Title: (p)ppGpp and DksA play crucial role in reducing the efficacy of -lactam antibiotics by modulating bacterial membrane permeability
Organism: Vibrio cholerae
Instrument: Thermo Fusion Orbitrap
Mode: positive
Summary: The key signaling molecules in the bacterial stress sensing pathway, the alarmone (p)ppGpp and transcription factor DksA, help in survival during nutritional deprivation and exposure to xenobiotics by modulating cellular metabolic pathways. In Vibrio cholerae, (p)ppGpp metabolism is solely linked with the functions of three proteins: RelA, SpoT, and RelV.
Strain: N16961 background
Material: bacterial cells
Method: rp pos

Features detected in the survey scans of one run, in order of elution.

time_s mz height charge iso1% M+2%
281 165.0910 2.0e4 - - -
281 290.1710 1.9e4 - - -
281 98.9843 1.6e4 - - -
281 317.1820 1.5e4 - - -
281 345.2132 1.4e4 - - -
281 181.0020 7.1e3 - - -
281 444.0672 5.8e3 - - -
281 165.1638 5.4e3 - - -
283 417.2343 3.8e4 - - -
283 183.1013 8.6e3 - - -
283 211.2057 5.8e3 - - -
283 85.0286 5.3e3 - - -
283 128.1152 5.0e3 - - -
284 389.2032 7.3e3 - - -
284 520.1394 6.8e3 - - -
284 173.0788 6.2e3 - - -
284 278.1832 5.4e3 - - -
284 213.2213 4.3e3 - - -
286 246.1448 2.7e4 - - -
286 195.1227 8.5e3 - - -
286 305.2687 7.1e3 - - -
286 100.0839 5.7e3 - - -
286 391.1089 5.4e3 - - -
288 537.0990 2.0e4 - - -
288 504.2665 1.6e4 - - -
288 362.1382 1.3e4 - - -
288 590.7044 1.2e4 - - -
288 115.0389 1.0e4 - - -
288 383.1677 6.8e3 - - -
288 253.2526 6.2e3 - - -
288 237.1850 6.0e3 - - -
288 226.1591 5.8e3 - - -
288 594.1584 5.2e3 - - -
288 139.1393 5.2e3 - - -
288 143.0816 4.9e3 - - -
290 141.0910 1.5e4 - - -
290 400.1465 1.5e4 - - -
290 183.1012 9.4e3 - - -
290 141.0659 6.6e3 - - -
290 403.2190 6.3e3 - - -
290 197.1161 6.3e3 - - -
290 278.1347 5.9e3 - - -
290 158.1257 4.6e3 - - -
290 179.1059 4.5e3 - - -
291 187.0713 3.0e4 - - -
291 271.0327 2.6e4 - - -
291 317.0294 6.6e3 - - -
291 173.0809 5.7e3 - - -
291 224.0670 5.3e3 - - -
291 136.0758 4.1e3 - - -
293 187.0965 7.0e3 - - -
293 275.1239 6.8e3 - - -
295 217.1046 2.2e4 - - -
295 195.1228 2.0e4 - - -
295 316.1869 1.0e4 - - -
295 165.1274 8.3e3 - - -
295 207.1592 5.9e3 - - -
295 191.1795 5.0e3 - - -
295 225.1478 4.3e3 - - -
297 346.1974 3.3e4 - - -
297 123.0442 1.1e4 - - -
297 563.5548 1.1e4 2 52 -
297 348.1595 1.1e4 - - -
297 233.0592 8.9e3 - - -
297 193.1224 6.2e3 - - -
297 655.2257 5.7e3 - - -
297 185.0808 5.3e3 - - -
297 173.9849 5.2e3 - - -
297 218.1833 4.2e3 - - -
299 165.0910 2.0e4 - - -
299 273.1082 9.6e3 - - -
299 218.2196 4.5e3 - - -
299 104.0707 4.1e3 - - -
299 243.2319 3.8e3 - - -
300 247.1288 3.4e4 - - -
300 139.0182 2.2e4 - - -
300 295.0902 9.2e3 - - -
300 152.0165 5.4e3 - - -
300 396.5442 5.4e3 - - -
300 299.2946 5.3e3 - - -
300 179.1067 4.3e3 - - -
300 143.9969 4.1e3 - - -
302 148.9758 3.4e4 - - -
302 318.1660 3.3e4 - - -
302 456.0461 1.9e4 - - -
302 546.2410 1.5e4 - - -
302 225.1851 7.5e3 - - -
302 229.2162 5.8e3 - - -
302 469.0991 5.4e3 - - -
302 172.1414 5.0e3 - - -
302 316.1332 4.7e3 - - -
304 300.1918 3.3e4 - - -
304 304.1868 1.9e4 - - -
304 141.0909 1.6e4 - - -
304 151.9746 7.0e3 - - -
304 185.0421 7.0e3 - - -
306 333.1853 2.4e4 - - -
306 158.0813 4.0e3 - - -
307 760.2530 2.7e4 - - -
307 316.1868 2.5e4 - - -
